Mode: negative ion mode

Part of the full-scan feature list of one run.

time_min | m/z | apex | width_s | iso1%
1.14 | 246.946 | 4.0e1 | 14 | -
1.14 | 358.994 | 2.1e1 | 7 | -
1.16 | 272.096 | 2.7e1 | 12 | -
1.16 | 158.895 | 2.7e1 | 12 | -
1.17 | 248.943 | 2.9e1 | 7 | -
1.21 | 250.949 | 3.2e1 | 23 | -
1.22 | 164.901 | 3.4e1 | 20 | -
1.26 | 210.050 | 3.6e1 | 5 | -
1.28 | 146.900 | 1.8e1 | 13 | -
1.29 | 422.038 | 1.3e2 | 6 | -
1.29 | 156.900 | 3.7e1 | 18 | -
1.33 | 390.063 | 3.2e2 | 4 | -
1.33 | 248.946 | 3.2e1 | 7 | -
1.33 | 438.050 | 3.0e1 | 5 | -
1.34 | 158.898 | 3.3e1 | 11 | -
1.36 | 167.025 | 9.3e1 | 5 | -
1.41 | 307.086 | 4.9e1 | 7 | -
1.41 | 430.970 | 4.5e1 | 7 | -
1.41 | 360.000 | 2.9e1 | 5 | -
1.43 | 272.095 | 1.2e2 | 7 | -
1.43 | 362.005 | 7.8e1 | 11 | -
1.43 | 433.965 | 6.6e1 | 6 | -
1.43 | 364.000 | 4.4e1 | 9 | -
1.43 | 725.005 | 2.7e1 | 6 | -
1.43 | 210.095 | 2.1e1 | 6 | -
1.45 | 306.084 | 4.1e2 | 8 | 13
1.45 | 669.094 | 6.7e1 | 8 | -
1.45 | 358.999 | 4.5e1 | 8 | -
1.45 | 156.901 | 4.0e1 | 8 | -
1.48 | 540.067 | 1.5e2 | 6 | -
1.48 | 452.149 | 7.0e1 | 11 | -
1.48 | 224.029 | 1.9e1 | 6 | -
1.53 | 164.898 | 4.2e1 | 10 | -
1.56 | 563.943 | 4.1e1 | 6 | -
1.56 | 565.937 | 2.6e1 | 6 | -
1.56 | 146.902 | 2.0e1 | 22 | -
1.58 | 436.049 | 1.7e3 | 9 | 21
1.58 | 491.978 | 4.4e1 | 5 | -
1.58 | 560.938 | 3.7e1 | 7 | -
1.58 | 563.932 | 3.7e1 | 10 | -
1.58 | 561.940 | 2.8e1 | 8 | -
1.58 | 562.939 | 2.5e1 | 8 | -
1.58 | 272.936 | 2.2e1 | 5 | -
1.60 | 621.019 | 4.8e1 | 7 | -
1.60 | 372.052 | 4.7e1 | 7 | -
1.60 | 623.004 | 3.7e1 | 7 | -
1.60 | 250.950 | 3.5e1 | 13 | -
1.60 | 559.932 | 2.4e1 | 8 | -
1.63 | 273.932 | 5.6e1 | 7 | -
1.63 | 269.930 | 2.0e1 | 7 | -
1.65 | 128.037 | 1.8e2 | 11 | 11
1.65 | 313.008 | 4.2e1 | 5 | -
1.65 | 270.931 | 2.4e1 | 8 | -
1.65 | 272.931 | 2.1e1 | 6 | -
1.68 | 137.012 | 2.4e1 | 42 | -
1.70 | 246.944 | 3.4e1 | 37 | -
1.70 | 164.900 | 3.1e1 | 28 | -
1.72 | 452.148 | 8.8e1 | 8 | -
1.72 | 508.068 | 2.6e1 | 17 | -
1.77 | 188.060 | 6.9e1 | 5 | -
1.79 | 330.127 | 1.4e2 | 5 | -
1.79 | 272.093 | 2.3e1 | 7 | -
1.80 | 380.990 | 2.1e1 | 8 | -
1.82 | 468.106 | 2.0e2 | 4 | -
1.82 | 352.987 | 1.6e2 | 3 | -
1.82 | 350.986 | 1.3e2 | 3 | -
1.82 | 346.986 | 9.3e1 | 4 | -
1.82 | 354.990 | 8.3e1 | 5 | -
1.82 | 348.988 | 7.7e1 | 4 | -
1.82 | 439.036 | 4.2e1 | 7 | -
1.82 | 480.875 | 3.9e1 | 4 | -
1.82 | 437.034 | 3.8e1 | 7 | -
1.82 | 412.944 | 2.8e1 | 6 | -
1.82 | 471.878 | 1.9e1 | 6 | -
1.85 | 611.161 | 2.3e2 | 5 | -
1.85 | 613.156 | 3.2e1 | 6 | -
1.87 | 667.089 | 4.8e1 | 7 | -
1.89 | 404.083 | 1.9e1 | 5 | -
1.90 | 158.897 | 3.1e1 | 27 | -
1.94 | 304.797 | 1.9e1 | 8 | -
1.96 | 369.149 | 8.0e1 | 5 | -
1.96 | 161.898 | 3.8e1 | 58 | -
1.97 | 450.066 | 1.5e3 | 4 | 24
1.97 | 191.062 | 2.2e1 | 8 | -
2.02 | 246.942 | 2.6e1 | 47 | -
2.04 | 146.903 | 2.0e1 | 5 | -
2.06 | 164.900 | 3.7e1 | 16 | -
2.13 | 161.900 | 3.1e1 | 9 | -
2.14 | 306.082 | 4.5e1 | 14 | -
2.16 | 303.079 | 4.5e2 | 4 | -
2.16 | 405.008 | 8.0e1 | 4 | -
2.18 | 407.007 | 3.1e1 | 6 | -
2.19 | 302.794 | 2.0e1 | 10 | -
2.23 | 509.065 | 2.7e1 | 6 | -
2.28 | 284.133 | 4.2e1 | 8 | -
2.35 | 464.082 | 9.3e2 | 4 | 23
2.36 | 250.949 | 3.0e1 | 35 | -
2.36 | 146.903 | 2.1e1 | 21 | -
2.41 | 303.078 | 8.0e2 | 3 | -
2.41 | 359.003 | 1.2e2 | 3 | -
2.41 | 442.976 | 4.8e1 | 3 | -
2.41 | 161.049 | 4.3e1 | 4 | -
2.43 | 405.012 | 5.9e1 | 6 | -
2.43 | 246.946 | 2.4e1 | 8 | -
2.45 | 141.022 | 4.5e1 | 5 | -
2.52 | 158.895 | 3.4e1 | 14 | -
2.55 | 374.999 | 3.1e1 | 4 | -
2.55 | 747.990 | 1.9e1 | 3 | -
2.58 | 477.038 | 1.9e1 | 6 | 51
2.62 | 207.091 | 2.9e2 | 3 | -
2.62 | 309.021 | 1.9e2 | 3 | -
2.62 | 645.121 | 1.1e2 | 3 | -
2.62 | 417.978 | 8.5e1 | 4 | -
2.62 | 416.976 | 5.4e1 | 7 | -
2.64 | 611.168 | 2.1e1 | 8 | -
2.65 | 306.085 | 2.9e1 | 14 | -
2.69 | 138.059 | 1.5e2 | 4 | -
2.70 | 281.960 | 1.3e2 | 5 | -
2.70 | 280.959 | 3.1e1 | 4 | -
2.74 | 250.952 | 2.7e1 | 5 | -
2.74 | 248.945 | 2.5e1 | 18 | -
2.77 | 495.086 | 1.3e3 | 4 | -
2.81 | 478.095 | 2.8e3 | 4 | -
2.81 | 436.053 | 1.1e2 | 8 | -
2.81 | 438.053 | 2.0e1 | 9 | -
2.82 | 481.104 | 2.9e2 | 4 | -
2.82 | 534.024 | 1.6e2 | 3 | -
2.82 | 438.047 | 2.2e1 | 10 | -
2.86 | 158.897 | 3.9e1 | 46 | -
2.86 | 161.901 | 3.7e1 | 5 | -
2.87 | 600.105 | 2.1e1 | 4 | -
2.93 | 302.797 | 2.3e1 | 12 | -
2.94 | 137.013 | 1.9e1 | 8 | -
2.96 | 250.949 | 3.2e1 | 24 | -
2.96 | 246.943 | 2.4e1 | 18 | -
2.96 | 303.792 | 1.9e1 | 7 | -
2.98 | 156.899 | 5.5e1 | 218 | -
2.99 | 143.900 | 1.8e1 | 14 | -
3.01 | 161.899 | 3.8e1 | 16 | -
3.03 | 306.083 | 4.7e1 | 9 | -
3.03 | 146.902 | 2.7e1 | 40 | -
3.04 | 495.095 | 2.4e1 | 3 | -
3.06 | 143.903 | 1.9e1 | 27 | -
3.08 | 421.068 | 1.8e3 | 6 | -
3.08 | 545.939 | 1.5e2 | 4 | -
3.08 | 544.943 | 9.4e1 | 3 | -
3.08 | 623.903 | 6.9e1 | 6 | -
3.10 | 436.055 | 3.7e2 | 6 | 22
3.10 | 137.010 | 1.9e1 | 8 | -
3.15 | 495.102 | 2.0e1 | 5 | -
3.23 | 146.899 | 2.7e1 | 11 | -
3.23 | 140.906 | 1.8e1 | 18 | -
3.25 | 343.082 | 5.0e1 | 3 | -
3.27 | 144.900 | 2.2e1 | 16 | -
3.28 | 654.179 | 7.0e1 | 9 | -
3.30 | 137.013 | 2.3e1 | 11 | -
3.30 | 250.952 | 2.2e1 | 12 | -
3.33 | 621.995 | 5.7e1 | 5 | -
3.35 | 493.117 | 2.9e3 | 3 | -
3.35 | 447.063 | 1.6e3 | 5 | -
3.35 | 495.122 | 5.7e2 | 6 | -
3.35 | 594.045 | 3.1e2 | 3 | -
3.35 | 596.045 | 1.7e2 | 3 | -
3.35 | 428.115 | 1.2e2 | 3 | -
3.35 | 697.972 | 5.7e1 | 7 | -
3.37 | 448.070 | 9.8e2 | 4 | -
3.37 | 449.065 | 6.5e2 | 3 | 27
3.37 | 479.057 | 6.7e1 | 3 | -
3.40 | 385.124 | 7.5e2 | 3 | -
3.40 | 223.066 | 4.6e2 | 4 | 13
3.42 | 137.016 | 2.7e1 | 10 | -
3.44 | 302.787 | 1.9e1 | 8 | -
3.49 | 146.903 | 2.7e1 | 28 | -
3.50 | 771.224 | 9.7e1 | 4 | -
3.52 | 817.264 | 8.2e1 | 8 | -
3.52 | 455.112 | 3.6e1 | 4 | -
3.54 | 143.903 | 1.9e1 | 20 | -
3.55 | 351.128 | 2.7e2 | 3 | -
3.57 | 160.896 | 6.4e1 | 211 | -
3.57 | 140.905 | 1.9e1 | 17 | -
3.59 | 315.038 | 3.7e1 | 3 | -
3.62 | 321.119 | 2.6e1 | 4 | -
3.64 | 161.900 | 4.4e1 | 22 | -
3.64 | 158.897 | 3.6e1 | 33 | -
3.66 | 508.110 | 8.8e2 | 4 | 24
3.66 | 385.124 | 4.5e1 | 10 | -
3.67 | 351.127 | 3.9e2 | 4 | -
3.67 | 172.103 | 7.5e1 | 4 | -
3.71 | 363.015 | 7.4e1 | 4 | -
3.72 | 739.228 | 1.6e3 | 6 | 36
3.72 | 843.146 | 5.6e1 | 4 | -
3.74 | 156.901 | 4.3e1 | 12 | -
3.76 | 435.081 | 7.8e2 | 3 | -
3.76 | 436.074 | 7.2e2 | 3 | -
3.76 | 450.070 | 4.0e2 | 4 | -
3.78 | 434.070 | 1.8e3 | 5 | -
3.79 | 386.129 | 2.0e3 | 4 | -
3.79 | 873.186 | 1.4e3 | 3 | 45
3.79 | 205.051 | 7.8e2 | 4 | -
3.79 | 533.051 | 7.2e2 | 4 | -
3.79 | 531.027 | 6.3e2 | 7 | -
3.79 | 223.066 | 4.9e2 | 6 | -
3.79 | 528.021 | 4.2e2 | 3 | -
3.79 | 769.243 | 3.7e2 | 4 | 42
3.79 | 824.168 | 2.6e2 | 3 | -
3.79 | 527.025 | 2.4e2 | 4 | -
3.79 | 247.067 | 2.3e2 | 4 | -
3.79 | 325.103 | 1.4e2 | 3 | -
3.79 | 607.181 | 9.3e1 | 4 | -
3.79 | 602.013 | 7.1e1 | 3 | -
3.79 | 487.055 | 5.9e1 | 6 | -
3.79 | 636.984 | 5.3e1 | 6 | -
3.79 | 430.123 | 3.4e1 | 5 | -
3.81 | 530.037 | 3.8e2 | 4 | -
3.81 | 535.057 | 2.3e2 | 6 | -
3.81 | 526.047 | 1.8e2 | 4 | -
3.81 | 206.060 | 1.6e2 | 5 | -
3.86 | 248.947 | 2.3e1 | 8 | -
3.88 | 755.225 | 3.3e2 | 7 | 40
3.88 | 231.076 | 3.0e2 | 5 | -
3.89 | 477.073 | 2.2e3 | 4 | 25
3.89 | 481.073 | 2.1e2 | 3 | -
3.89 | 246.945 | 2.8e1 | 18 | -
3.93 | 205.056 | 2.4e2 | 6 | -
3.93 | 265.078 | 3.8e1 | 5 | -
3.95 | 549.100 | 8.3e2 | 4 | -
3.95 | 386.129 | 6.2e2 | 4 | -
3.95 | 121.032 | 1.9e2 | 4 | -
3.95 | 441.046 | 1.7e2 | 6 | -
3.95 | 625.199 | 3.6e1 | 4 | -
3.96 | 610.170 | 2.3e3 | 4 | 27
3.96 | 713.086 | 2.4e2 | 3 | -
3.96 | 735.042 | 1.0e2 | 6 | -
3.96 | 734.044 | 8.6e1 | 3 | -
3.96 | 757.056 | 7.2e1 | 3 | -
3.96 | 881.941 | 1.9e1 | 6 | -
3.98 | 431.203 | 1.9e2 | 4 | -
4.00 | 666.265 | 4.7e1 | 3 | -
4.00 | 246.941 | 2.3e1 | 7 | -
4.06 | 755.223 | 8.8e2 | 4 | 36
4.06 | 811.138 | 3.7e1 | 3 | -
4.10 | 164.900 | 4.1e1 | 96 | -
4.10 | 144.900 | 2.8e1 | 26 | -
4.10 | 250.950 | 2.1e1 | 10 | -
4.15 | 563.113 | 1.9e3 | 3 | 30
4.17 | 513.223 | 2.1e2 | 3 | 17
4.20 | 579.183 | 1.2e2 | 5 | -
4.22 | 223.067 | 4.8e1 | 6 | -
4.23 | 915.306 | 1.1e3 | 3 | 47
4.23 | 402.099 | 5.3e2 | 3 | -
4.23 | 235.124 | 3.5e2 | 4 | -
4.23 | 337.053 | 1.9e2 | 4 | -
4.23 | 741.078 | 1.4e2 | 5 | -
4.23 | 420.042 | 1.3e2 | 4 | -
4.23 | 446.010 | 6.9e1 | 4 | -
4.23 | 381.019 | 4.4e1 | 4 | -
4.23 | 438.974 | 3.5e1 | 4 | -
4.23 | 610.178 | 2.9e1 | 6 | -
4.25 | 739.064 | 1.8e2 | 6 | -
4.25 | 737.058 | 1.3e2 | 5 | -
4.25 | 738.063 | 1.0e2 | 7 | -
4.25 | 733.064 | 9.1e1 | 6 | -
4.25 | 843.032 | 3.5e1 | 7 | -
4.27 | 734.078 | 6.5e1 | 4 | -
4.27 | 662.214 | 3.8e1 | 12 | -
4.29 | 593.164 | 8.5e3 | 6 | 22
4.29 | 695.096 | 5.3e2 | 4 | 36
4.29 | 1187.344 | 4.7e2 | 5 | -
4.29 | 693.098 | 1.3e2 | 5 | -
4.29 | 708.231 | 1.2e2 | 7 | -
4.30 | 755.220 | 1.0e2 | 4 | 42
4.30 | 146.902 | 3.5e1 | 30 | -
4.32 | 624.182 | 4.8e2 | 4 | -
4.32 | 765.070 | 3.5e1 | 7 | -
4.32 | 579.180 | 2.6e1 | 3 | -
4.34 | 431.204 | 4.2e1 | 7 | -
4.34 | 740.234 | 3.2e1 | 5 | -
4.34 | 248.947 | 2.8e1 | 29 | -
4.35 | 385.125 | 2.1e1 | 8 | -
4.37 | 402.102 | 7.5e1 | 6 | -
4.40 | 769.240 | 9.5e1 | 5 | -
4.40 | 164.900 | 3.8e1 | 23 | -
4.40 | 581.205 | 3.3e1 | 5 | -
4.49 | 477.073 | 2.9e3 | 4 | 31
4.49 | 448.085 | 2.0e3 | 3 | 30
4.49 | 481.079 | 2.0e3 | 4 | -
4.49 | 446.057 | 8.4e2 | 4 | -
4.49 | 447.064 | 4.2e2 | 3 | -
4.49 | 582.007 | 1.9e2 | 7 | -
4.49 | 579.006 | 1.5e2 | 5 | -
4.49 | 581.002 | 5.1e1 | 4 | -
4.51 | 480.073 | 2.7e3 | 5 | -
4.51 | 464.086 | 4.0e2 | 4 | -
4.51 | 466.083 | 7.4e1 | 4 | -
4.52 | 431.202 | 3.9e2 | 4 | -
4.52 | 656.151 | 1.1e2 | 3 | -
4.54 | 146.899 | 2.4e1 | 7 | -
4.59 | 577.169 | 2.2e3 | 4 | -
4.59 | 579.178 | 2.0e2 | 3 | -
4.59 | 717.066 | 4.6e1 | 6 | -
4.59 | 137.012 | 2.1e1 | 32 | -
4.63 | 250.950 | 3.0e1 | 33 | -
4.66 | 609.195 | 4.5e1 | 11 | -
4.66 | 144.900 | 2.2e1 | 14 | -
4.71 | 556.281 | 4.0e2 | 8 | 36
4.71 | 658.204 | 3.6e1 | 10 | -
4.71 | 365.049 | 3.4e1 | 5 | -
4.71 | 144.905 | 2.8e1 | 7 | -
4.73 | 977.313 | 1.5e2 | 7 | 51
4.74 | 161.898 | 4.4e1 | 244 | -
4.74 | 145.903 | 2.1e1 | 9 | -
4.76 | 116.930 | 2.8e1 | 21 | -
4.78 | 246.943 | 2.4e1 | 38 | -
4.81 | 306.084 | 5.3e1 | 7 | -
4.81 | 304.802 | 2.7e1 | 10 | -
4.86 | 735.091 | 7.1e2 | 4 | -
4.86 | 224.073 | 3.8e2 | 6 | -
4.86 | 737.087 | 3.4e2 | 5 | -
4.86 | 732.084 | 2.9e2 | 4 | -
4.86 | 733.087 | 2.3e2 | 4 | -
4.86 | 677.155 | 1.9e2 | 6 | 41
4.86 | 728.084 | 1.2e2 | 4 | -
4.86 | 809.054 | 9.4e1 | 5 | -
4.86 | 133.018 | 8.6e1 | 6 | -
4.86 | 588.937 | 6.8e1 | 6 | -
4.86 | 481.982 | 6.1e1 | 6 | -
4.86 | 880.986 | 5.0e1 | 3 | -
4.86 | 115.007 | 4.9e1 | 7 | -
4.86 | 480.998 | 4.7e1 | 3 | -
4.86 | 164.051 | 4.4e1 | 5 | -
4.88 | 248.946 | 2.4e1 | 10 | -
4.90 | 144.900 | 2.6e1 | 31 | -
4.95 | 223.065 | 4.7e2 | 5 | -
4.95 | 133.016 | 1.7e2 | 6 | -
4.95 | 478.103 | 4.6e1 | 12 | -
4.97 | 304.797 | 2.4e1 | 8 | -
4.98 | 989.198 | 9.3e2 | 3 | 47
4.98 | 1045.119 | 7.0e2 | 4 | 50
4.98 | 615.981 | 2.0e2 | 4 | -
4.98 | 1042.113 | 2.0e2 | 3 | -
4.98 | 417.984 | 7.9e1 | 4 | -
4.98 | 419.981 | 4.2e1 | 4 | -
4.98 | 705.284 | 2.1e1 | 5 | -
5.00 | 494.089 | 5.6e4 | 6 | -
5.00 | 497.096 | 7.2e2 | 4 | -
5.00 | 596.024 | 3.5e2 | 4 | 24
5.00 | 550.018 | 3.0e2 | 4 | 23
5.00 | 619.979 | 2.6e2 | 4 | -
5.03 | 248.949 | 2.5e1 | 11 | -
5.03 | 753.253 | 2.4e1 | 5 | -
5.03 | 519.203 | 2.2e1 | 5 | -
5.10 | 156.899 | 5.3e1 | 83 | -
5.10 | 146.904 | 4.1e1 | 11 | -
5.10 | 137.011 | 2.0e1 | 19 | -
5.17 | 158.896 | 4.1e1 | 84 | -
5.17 | 250.945 | 3.4e1 | 6 | -
5.25 | 463.106 | 2.2e3 | 6 | -
5.25 | 464.101 | 2.1e3 | 4 | -
5.25 | 564.037 | 2.9e2 | 4 | -
5.25 | 566.031 | 1.6e2 | 4 | -
5.25 | 708.946 | 4.9e1 | 8 | -
5.27 | 478.103 | 8.7e2 | 6 | 19
5.27 | 520.029 | 1.5e2 | 4 | -
5.27 | 534.018 | 2.0e1 | 9 | -
5.31 | 248.945 | 2.0e1 | 9 | -
5.32 | 494.093 | 6.6e1 | 11 | -
5.34 | 116.932 | 2.5e1 | 28 | -
5.37 | 248.943 | 2.4e1 | 8 | -
5.41 | 591.187 | 3.3e2 | 3 | -
5.53 | 246.943 | 2.3e1 | 16 | -
5.54 | 508.109 | 3.2e2 | 3 | 21
5.54 | 140.903 | 2.1e1 | 94 | -
5.56 | 143.902 | 2.3e1 | 27 | -
5.58 | 116.930 | 3.4e1 | 44 | -
5.59 | 308.793 | 2.1e1 | 17 | -
5.61 | 540.080 | 2.1e1 | 5 | -
5.63 | 159.898 | 7.0e1 | 303 | -
5.66 | 140.901 | 2.2e1 | 21 | -
5.68 | 164.900 | 4.7e1 | 65 | -
5.70 | 162.897 | 9.7e1 | 485 | -
5.70 | 137.013 | 2.0e1 | 37 | -
5.70 | 148.909 | 1.9e1 | 8 | -
5.71 | 508.112 | 1.6e2 | 5 | -
5.71 | 492.119 | 1.4e2 | 7 | 22
5.71 | 494.108 | 3.3e1 | 11 | -
5.71 | 102.951 | 1.9e1 | 10 | -
5.73 | 591.186 | 8.5e2 | 5 | -
5.73 | 693.117 | 9.9e1 | 3 | -
5.73 | 160.897 | 6.8e1 | 225 | -
5.73 | 736.100 | 4.8e1 | 4 | -
5.75 | 304.792 | 2.0e1 | 7 | -
5.75 | 115.924 | 2.0e1 | 10 | -
5.78 | 158.899 | 4.0e1 | 9 | -
5.80 | 146.902 | 3.7e1 | 65 | -
5.92 | 116.933 | 3.6e1 | 20 | -
5.97 | 306.799 | 2.0e1 | 12 | -
5.99 | 683.968 | 3.8e1 | 4 | -
5.99 | 620.001 | 2.5e1 | 6 | -
6.00 | 478.121 | 3.0e3 | 4 | -
6.00 | 476.797 | 2.0e3 | 4 | -
